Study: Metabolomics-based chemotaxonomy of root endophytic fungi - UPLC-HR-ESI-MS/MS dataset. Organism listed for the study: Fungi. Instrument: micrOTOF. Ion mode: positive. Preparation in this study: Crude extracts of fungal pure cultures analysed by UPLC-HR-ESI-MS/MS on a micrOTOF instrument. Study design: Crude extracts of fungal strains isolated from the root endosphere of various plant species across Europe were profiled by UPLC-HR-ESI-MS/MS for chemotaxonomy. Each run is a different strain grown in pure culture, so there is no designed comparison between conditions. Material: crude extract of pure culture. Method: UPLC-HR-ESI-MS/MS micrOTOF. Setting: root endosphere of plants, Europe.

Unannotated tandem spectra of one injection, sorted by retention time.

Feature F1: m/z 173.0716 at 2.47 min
M/Z | norm. int.
:-: | :-:
130.069 | 98.4
156.101 | 100.0

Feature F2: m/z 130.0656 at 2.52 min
M/Z | norm. int.
:-: | :-:
110.926 | 50.0
124.935 | 100.0

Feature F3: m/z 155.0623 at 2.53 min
M/Z | norm. int.
:-: | :-:
126.759 | 100.0

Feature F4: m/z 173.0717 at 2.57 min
M/Z | norm. int.
:-: | :-:
105.046 | 76.1
136.032 | 100.0

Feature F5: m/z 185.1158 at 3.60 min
M/Z | norm. int.
:-: | :-:
96.056 | 47.2
96.062 | 73.0
96.068 | 52.8
96.074 | 23.6
104.046 | 78.7
118.061 | 44.9
119.036 | 58.4
129.043 | 73.0
130.026 | 39.3
147.008 | 73.0
147.039 | 100.0
147.086 | 77.5
151.986 | 50.6

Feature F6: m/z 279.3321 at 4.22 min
M/Z | norm. int.
:-: | :-:
100.972 | 77.0
100.979 | 74.7
107.074 | 95.4
107.087 | 100.0
107.113 | 49.4
111.020 | 42.5
114.085 | 47.1
115.952 | 62.1
118.040 | 78.2
119.091 | 60.9
120.091 | 55.2
123.004 | 75.9
141.962 | 95.4
147.116 | 64.4
158.986 | 68.9
200.900 | 65.5
200.990 | 52.9
201.116 | 77.0

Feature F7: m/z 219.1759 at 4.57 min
M/Z | norm. int.
:-: | :-:
95.087 | 18.4
95.093 | 63.1
95.099 | 80.3
95.106 | 47.4
95.112 | 21.1
106.097 | 75.0
112.841 | 15.8
118.946 | 79.0
119.091 | 100.0
121.082 | 18.4
121.110 | 36.8
135.093 | 63.1
158.107 | 46.0
210.758 | 13.2

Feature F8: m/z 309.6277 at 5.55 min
M/Z | norm. int.
:-: | :-:
105.066 | 41.5
107.074 | 69.5
109.114 | 100.0
134.062 | 75.6
135.115 | 50.0
145.113 | 70.8
201.062 | 19.5

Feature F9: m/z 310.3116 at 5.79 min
M/Z | norm. int.
:-: | :-:
95.087 | 22.9
95.093 | 72.9
95.099 | 100.0
95.106 | 70.8
95.112 | 31.2
95.118 | 18.8
137.071 | 44.8
154.084 | 53.1
189.158 | 56.2
213.042 | 67.7
221.089 | 56.2
224.245 | 45.8
287.347 | 17.7
288.996 | 32.3
289.126 | 53.1

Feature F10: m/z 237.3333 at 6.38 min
M/Z | norm. int.
:-: | :-:
98.966 | 50.9
98.972 | 64.3
98.978 | 43.8
105.072 | 43.8
107.087 | 51.8
110.071 | 99.1
115.071 | 55.4
118.026 | 100.0
121.110 | 61.6
121.971 | 44.7
128.049 | 52.7
131.085 | 38.4
135.108 | 39.3
145.097 | 68.8
147.039 | 38.4
162.068 | 40.2
173.067 | 63.4
193.065 | 38.4

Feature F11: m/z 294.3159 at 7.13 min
M/Z | norm. int.
:-: | :-:
121.103 | 73.2
161.059 | 76.8
173.201 | 32.9
176.004 | 100.0
235.189 | 67.1

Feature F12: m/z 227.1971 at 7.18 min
M/Z | norm. int.
:-: | :-:
129.072 | 82.1
208.120 | 100.0

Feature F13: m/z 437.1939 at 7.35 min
M/Z | norm. int.
:-: | :-:
125.027 | 91.4
134.047 | 46.7
135.064 | 52.4
156.045 | 63.8
157.094 | 59.0
213.098 | 39.0
235.092 | 54.3
259.167 | 51.4
270.035 | 48.6
275.932 | 91.4
281.200 | 47.6
297.074 | 100.0
299.224 | 50.5
301.182 | 63.8
303.125 | 64.7
325.197 | 41.9
417.288 | 39.0
422.337 | 53.3

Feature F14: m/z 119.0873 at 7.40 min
M/Z | norm. int.
:-: | :-:
110.819 | 100.0

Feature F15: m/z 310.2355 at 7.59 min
M/Z | norm. int.
:-: | :-:
116.075 | 89.1
133.973 | 65.8
159.035 | 13.7
173.109 | 100.0
213.014 | 75.3
246.304 | 17.8

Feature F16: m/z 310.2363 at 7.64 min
M/Z | norm. int.
:-: | :-:
105.861 | 35.9
107.047 | 68.0
119.057 | 100.0
129.028 | 87.2
179.076 | 83.3
250.026 | 41.0
279.127 | 50.0

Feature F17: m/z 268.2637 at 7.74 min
M/Z | norm. int.
:-: | :-:
122.069 | 100.0
132.135 | 73.5
151.986 | 89.7

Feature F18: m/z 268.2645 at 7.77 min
M/Z | norm. int.
:-: | :-:
107.021 | 100.0
110.071 | 89.6
156.935 | 58.2
188.076 | 96.5
189.088 | 66.3
243.135 | 43.0
256.810 | 31.4

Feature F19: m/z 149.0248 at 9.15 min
M/Z | norm. int.
:-: | :-:
124.935 | 100.0

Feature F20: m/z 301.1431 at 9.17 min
M/Z | norm. int.
:-: | :-:
122.090 | 70.4
137.086 | 83.1
151.064 | 80.3
160.987 | 100.0
181.010 | 22.5
185.109 | 36.6
216.944 | 29.6
256.190 | 57.8

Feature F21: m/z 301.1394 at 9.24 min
M/Z | norm. int.
:-: | :-:
107.021 | 87.5
108.082 | 100.0
109.087 | 76.1
121.096 | 62.5
127.131 | 64.8
131.005 | 44.3
146.063 | 73.9
170.993 | 83.0

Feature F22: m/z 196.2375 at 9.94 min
M/Z | norm. int.
:-: | :-:
128.099 | 40.4
162.992 | 13.5
167.087 | 100.0
180.225 | 63.5

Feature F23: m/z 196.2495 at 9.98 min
M/Z | norm. int.
:-: | :-:
102.819 | 100.0
102.825 | 100.0

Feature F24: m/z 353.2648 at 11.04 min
M/Z | norm. int.
:-: | :-:
97.073 | 28.9
97.079 | 34.2
100.062 | 56.6
100.068 | 73.7
100.074 | 46.0
100.087 | 32.9
100.093 | 28.9
152.982 | 57.9
161.011 | 48.7
163.040 | 42.1
186.989 | 31.6
199.992 | 38.1
222.006 | 54.0
222.044 | 100.0
224.036 | 44.7
270.045 | 92.1
324.316 | 63.2
334.320 | 59.2

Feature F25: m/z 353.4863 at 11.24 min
M/Z | norm. int.
:-: | :-:
97.067 | 26.9
97.073 | 73.1
97.079 | 82.0
97.086 | 44.9
100.100 | 41.0
100.106 | 82.0
100.113 | 75.6
100.119 | 41.0
109.094 | 100.0
169.899 | 21.8
171.168 | 80.8
222.044 | 93.6
229.093 | 79.5
257.055 | 79.5
263.201 | 57.7

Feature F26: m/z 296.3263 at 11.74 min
M/Z | norm. int.
:-: | :-:
97.054 | 30.1
97.060 | 37.0
97.067 | 21.9
117.957 | 68.5
120.050 | 98.6
131.085 | 100.0
156.991 | 50.7
220.957 | 52.1

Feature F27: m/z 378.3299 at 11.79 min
M/Z | norm. int.
:-: | :-:
100.049 | 30.0
100.055 | 36.3
100.062 | 20.0
175.036 | 26.2
194.249 | 37.5
221.117 | 80.0
241.168 | 36.3
242.165 | 61.2
251.172 | 100.0
267.006 | 72.5
291.236 | 50.0
322.261 | 90.0

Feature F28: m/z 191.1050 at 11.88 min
M/Z | norm. int.
:-: | :-:
106.909 | 48.0
106.916 | 100.0
106.923 | 92.0
106.929 | 46.0
106.936 | 16.0

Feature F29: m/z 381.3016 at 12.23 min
M/Z | norm. int.
:-: | :-:
102.111 | 76.6
109.107 | 100.0
123.117 | 77.9
124.091 | 67.5
127.074 | 59.7
133.085 | 44.2
150.136 | 72.7
157.023 | 88.3
158.986 | 24.7
334.413 | 27.3
